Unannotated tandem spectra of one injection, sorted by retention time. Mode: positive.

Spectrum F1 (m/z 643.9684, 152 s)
strong (>30%): 626.057 620.983 602.846 600.910 598.797 583.623 521.850 460.913 442.995 404.925 396.928 320.883 304.910

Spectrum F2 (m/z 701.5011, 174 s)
strong (>30%): 644.009
medium (5-30%): 699.273 675.267 645.015 640.991 630.803 598.964 580.064 573.873 560.890 541.962 528.864 528.298 511.895 507.108 498.862 486.907 472.838 470.942 452.976 444.866 332.016 157.110
weak (<5%): 680.872 590.855 552.295

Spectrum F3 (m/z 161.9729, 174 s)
strong (>30%): 149.066 137.058 119.048
medium (5-30%): 158.996 157.992 148.872 147.874 143.925 140.057 139.080 139.029 136.978 128.084 128.054 128.023 116.968 110.013 100.014 95.009 84.964

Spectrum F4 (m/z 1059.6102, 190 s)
strong (>30%): 1057.999 1056.061 1055.990 1055.834 1055.767 1055.703 1055.578 1041.484 952.045 366.139 204.089 186.076 138.056
medium (5-30%): 1059.601 1056.692 1053.391 1041.047 1034.458 981.365 955.571 950.485 916.894 657.243 367.147 199.185 173.131 168.067 121.027

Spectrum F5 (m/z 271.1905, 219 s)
strong (>30%): 271.190
weak (<5%): 255.163 253.111 240.009 219.144 214.916 189.005 176.874 169.048 165.006 141.994 135.118 80.925

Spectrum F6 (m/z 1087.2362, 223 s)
strong (>30%): 702.336 416.216 288.157 248.128 147.076 136.077 120.081
medium (5-30%): 1084.171 1076.392 1074.163 1058.513 1047.328 1003.701 906.816 739.372 703.345 500.264 455.233 417.220 398.205 366.146 278.114 216.101 212.106 204.089 181.125 169.095 168.067

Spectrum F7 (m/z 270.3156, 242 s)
strong (>30%): 270.319
medium (5-30%): 268.744 199.062 190.951 187.224 186.225 149.094 140.927

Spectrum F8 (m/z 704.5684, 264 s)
strong (>30%): 184.074
medium (5-30%): 704.573 702.466 686.302 666.676 644.029 523.640 482.986 480.863 467.512 462.821 453.740 373.205 369.031
weak (<5%): 666.094 665.587 645.013 644.610 605.541 582.888 555.851 529.686 498.916 350.196 151.012

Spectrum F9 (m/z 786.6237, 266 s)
strong (>30%): 184.074
medium (5-30%): 784.583 783.569 777.657 762.926 742.941 699.565 659.617 655.072 541.830 461.726 445.090 389.736 301.113 185.078 76.934
weak (<5%): 749.946 626.042 564.552 551.880 526.045 461.526 381.034

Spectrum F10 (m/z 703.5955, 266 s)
strong (>30%): 644.011 184.074
medium (5-30%): 700.316 686.561 647.616 645.012 643.134 638.601 620.949 582.018 568.221 555.224 458.744 445.137 420.832 363.289 343.016 308.192 293.215 186.083 185.078 125.000

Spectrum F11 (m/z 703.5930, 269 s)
strong (>30%): 184.075
medium (5-30%): 644.000 626.548 408.802
weak (<5%): 699.953 674.629 655.758 631.073 593.813 291.146 267.174 186.071 152.981

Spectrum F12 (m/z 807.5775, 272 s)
strong (>30%): 184.075
medium (5-30%): 807.576 804.561
weak (<5%): 659.230 422.771 254.143 212.105 186.085 184.044 164.081

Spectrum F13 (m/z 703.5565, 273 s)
strong (>30%): 184.075
medium (5-30%): 644.013 639.565 480.268 288.921 252.836 185.079
weak (<5%): 645.009 488.595 281.106 186.073 80.949

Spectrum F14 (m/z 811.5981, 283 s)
strong (>30%): 184.074
medium (5-30%): 811.600 809.584 808.568 807.571 185.074
weak (<5%): 604.527

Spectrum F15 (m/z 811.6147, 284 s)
strong (>30%): 184.075
medium (5-30%): 808.581 807.576 185.078

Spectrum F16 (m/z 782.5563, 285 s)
strong (>30%): 782.553 184.074
medium (5-30%): 780.525 479.139 450.751 185.080 159.965 124.999
weak (<5%): 741.575 720.598 580.952 254.131

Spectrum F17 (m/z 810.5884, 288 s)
strong (>30%): 184.075
medium (5-30%): 808.568 807.571 806.572 185.078
weak (<5%): 125.000

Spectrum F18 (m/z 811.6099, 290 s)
strong (>30%): 184.073
medium (5-30%): 811.607 808.595 807.574 185.079

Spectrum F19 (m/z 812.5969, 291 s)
strong (>30%): 184.076
medium (5-30%): 812.606 810.597 185.081
weak (<5%): 808.573

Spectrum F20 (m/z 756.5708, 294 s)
strong (>30%): 184.076
medium (5-30%): 756.561 185.081
weak (<5%): 519.384 505.137

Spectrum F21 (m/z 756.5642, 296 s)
strong (>30%): 184.075

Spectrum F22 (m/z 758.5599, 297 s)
strong (>30%): 184.074
medium (5-30%): 756.547 185.075
weak (<5%): 496.341 404.253 126.003

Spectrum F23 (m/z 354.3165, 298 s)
strong (>30%): 331.306
medium (5-30%): 350.314 343.289 333.307 332.303 330.830 314.301 313.302 313.276 264.265 264.248 257.230 230.137 192.147 185.078 184.081 148.079 147.082 137.133 135.093 131.087 119.053 117.070 115.963 109.102 97.044 89.042 79.022

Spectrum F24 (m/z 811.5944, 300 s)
strong (>30%): 184.075
medium (5-30%): 808.582 807.570 185.076
weak (<5%): 809.586

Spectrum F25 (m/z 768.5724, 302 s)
strong (>30%): 768.574 627.536 184.075
medium (5-30%): 766.552 764.652 732.511 725.543 724.510 721.695 697.704 673.610 628.549 604.622 587.255 507.194 436.779 434.279 414.237 407.267 403.164 387.302 386.739 346.090 342.774 255.054 185.081 184.050 146.987

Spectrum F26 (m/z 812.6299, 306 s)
strong (>30%): 184.074
medium (5-30%): 812.618 810.596 809.590 185.078
weak (<5%): 808.582

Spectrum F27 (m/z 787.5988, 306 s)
strong (>30%): 184.074
medium (5-30%): 787.596 785.637 784.576 185.079

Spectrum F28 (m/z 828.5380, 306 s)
strong (>30%): 828.549 184.074
medium (5-30%): 827.035 825.561 774.507 773.507 769.476 744.539 695.528 676.523 657.569 646.491 645.482 594.302 568.113 548.851 503.291 500.390 476.902 469.264 378.895 305.982 301.141 200.014 185.081 151.112 121.100 102.059

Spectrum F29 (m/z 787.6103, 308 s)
strong (>30%): 184.075
medium (5-30%): 787.607 784.580 185.080
weak (<5%): 785.642 783.575

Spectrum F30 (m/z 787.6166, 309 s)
strong (>30%): 184.075
medium (5-30%): 785.577 784.582 185.078
weak (<5%): 785.657 783.572

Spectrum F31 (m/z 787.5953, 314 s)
strong (>30%): 184.074
medium (5-30%): 787.602 785.586 784.579 783.580 185.077

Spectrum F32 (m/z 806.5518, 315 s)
strong (>30%): 184.074
medium (5-30%): 185.076

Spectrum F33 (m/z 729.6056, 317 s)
strong (>30%): 184.075
medium (5-30%): 337.273
weak (<5%): 726.565 667.475 585.519 542.480 536.170

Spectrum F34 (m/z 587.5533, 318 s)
strong (>30%): 587.549
medium (5-30%): 478.323 420.756
weak (<5%): 584.506 583.893 569.540 558.017 536.763 531.437 504.351 502.341 426.799 399.275 378.206 362.172 343.193 326.300 321.139 299.138 298.812 267.983 253.054 250.963 248.759 171.965 165.163 153.094 80.950

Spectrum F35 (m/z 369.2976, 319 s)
strong (>30%): 369.299
medium (5-30%): 367.238 331.718 331.247 313.297 305.807 303.235 124.123
weak (<5%): 296.814 231.220

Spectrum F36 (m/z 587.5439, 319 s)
strong (>30%): 587.546
medium (5-30%): 478.322 343.197 184.046
weak (<5%): 585.425 584.425 544.515 520.903 504.034 502.688 479.347 455.311 424.024 419.243 410.834 363.167 361.185 343.223 302.826 297.166 286.007 283.101 269.076 267.297 250.926 201.005 190.910 185.085

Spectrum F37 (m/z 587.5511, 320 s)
strong (>30%): 587.553 478.323
medium (5-30%): 585.396 480.676 479.333 445.341 425.771 419.742 365.448 362.172 309.665 286.078 273.128 270.014 269.839 263.826 223.011 193.016
weak (<5%): 506.119 458.678 338.673 263.063 239.235 213.084 211.078 207.066 191.017 140.982

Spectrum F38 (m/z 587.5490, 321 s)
strong (>30%): 587.544
medium (5-30%): 479.339 478.328 364.169 361.171 224.043 207.072 184.075
weak (<5%): 507.381 498.652 480.322 466.926 421.243 412.785 362.170 343.198 337.175 314.252 311.236 292.942 284.797 252.042 239.237 237.044 209.149 207.010 198.052 181.028

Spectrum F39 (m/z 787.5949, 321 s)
strong (>30%): 184.075
medium (5-30%): 784.576 783.573 185.077
weak (<5%): 186.079

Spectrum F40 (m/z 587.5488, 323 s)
strong (>30%): 587.548
medium (5-30%): 478.326 339.170
weak (<5%): 576.700 541.233 529.877 527.144 519.267 510.120 502.807 496.037 479.327 474.316 422.705 419.314 363.236 357.133 353.196 315.176 291.096 285.097 253.046 237.046 235.030 222.071 192.980 191.032 177.119

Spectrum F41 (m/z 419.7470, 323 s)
strong (>30%): 358.172 333.134 328.724 303.152 301.157 291.090 284.814 271.092 265.071 251.059 250.888 249.041 247.052 240.101 239.064 215.023 207.015 203.019 196.987 192.043 185.086 179.041 163.017 139.013 115.962 104.107 86.096 82.073

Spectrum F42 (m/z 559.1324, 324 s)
strong (>30%): 559.129
medium (5-30%): 545.413 543.413 526.299 504.352 494.683 480.141 477.654 435.308 357.069 356.081 355.071 301.211 281.057 278.970 269.981 250.074 226.064 184.065 119.101 83.059 80.944
weak (<5%): 526.995 511.663 500.240 351.013 287.009 172.995

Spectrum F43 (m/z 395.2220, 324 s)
strong (>30%): 372.206 351.192 349.191 331.179 313.167
medium (5-30%): 369.190 368.196 367.195 355.323 353.287 350.190 333.181 314.167 215.067 213.045 189.007 187.005 185.012 183.051 175.010 173.014 170.997 167.062 167.037 160.988 158.997 155.012 124.831

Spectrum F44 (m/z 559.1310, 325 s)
strong (>30%): 559.130
medium (5-30%): 557.389 557.336 496.830 491.999 489.274 479.341 475.104 451.727 419.271 393.363 372.105 357.068 342.304 339.248 302.212 301.215 300.071 278.123 276.101 263.202 225.063 225.043 177.085
weak (<5%): 542.159 419.156 373.073 302.191

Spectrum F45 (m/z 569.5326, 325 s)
strong (>30%): 569.534
medium (5-30%): 566.574 552.511 551.505 529.325 528.266 518.396 488.879 484.655 457.190 354.075 340.217 317.250 311.319 310.303 309.317 301.142 299.303 295.901 294.976 287.818 282.312 282.282 279.020 259.998 252.820 232.212 209.085

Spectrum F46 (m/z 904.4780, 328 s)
strong (>30%): 904.477 305.979
medium (5-30%): 902.506 901.560 901.474 876.819 865.081 760.324 668.205 651.239 637.472 627.547 602.256 519.318 485.808 485.132 469.145 405.229 347.164 341.305 307.983 306.972 303.148 293.981 283.997 257.960 188.010 184.077

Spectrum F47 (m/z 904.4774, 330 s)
strong (>30%): 904.472 305.983
medium (5-30%): 902.483 842.076 834.513 832.610 812.614 759.451 752.143 704.394 679.224 649.532 624.499 623.395 621.465 612.062 604.394 602.243 589.557 526.314 506.365 376.998 322.969 306.979 303.986 291.984 283.026 184.073

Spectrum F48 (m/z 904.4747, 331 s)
strong (>30%): 904.473 305.983
medium (5-30%): 902.504 832.577 823.409 804.543 743.463 711.655 649.519 647.491 643.541 636.481 603.252 602.241 582.758 565.419 550.359 441.229 410.998 318.988 307.982 299.102 293.920 289.982 270.012 255.978 218.918 184.079

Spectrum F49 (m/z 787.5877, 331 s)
strong (>30%): 184.075
medium (5-30%): 784.576 783.571 185.078
weak (<5%): 785.579

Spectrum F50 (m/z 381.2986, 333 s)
strong (>30%): 381.299
medium (5-30%): 124.045
weak (<5%): 379.243 379.096 364.329 339.162 321.091 253.249 211.095 206.987 184.074 153.088 111.036

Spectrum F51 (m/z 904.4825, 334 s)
strong (>30%): 904.483 902.482 305.979
medium (5-30%): 897.025 841.384 834.588 812.954 765.313 634.455 622.471 622.405 621.542 602.243 597.271 559.507 557.174 523.171 512.275 501.174 493.714 450.284 306.982 293.179 289.984 206.058 201.170 184.076 163.013

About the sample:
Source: Homo sapiens
MS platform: maXis
Preparation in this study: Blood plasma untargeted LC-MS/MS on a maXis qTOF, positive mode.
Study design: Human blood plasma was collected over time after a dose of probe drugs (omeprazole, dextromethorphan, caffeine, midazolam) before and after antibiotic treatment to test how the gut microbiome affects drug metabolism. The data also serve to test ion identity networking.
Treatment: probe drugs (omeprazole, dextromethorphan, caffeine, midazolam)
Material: blood plasma
Method: LC-MS/MS positive mode maXis
Time: 005 min after dosing
Clinical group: after antibiotics
Project: INN - Drug Metabolism Blood
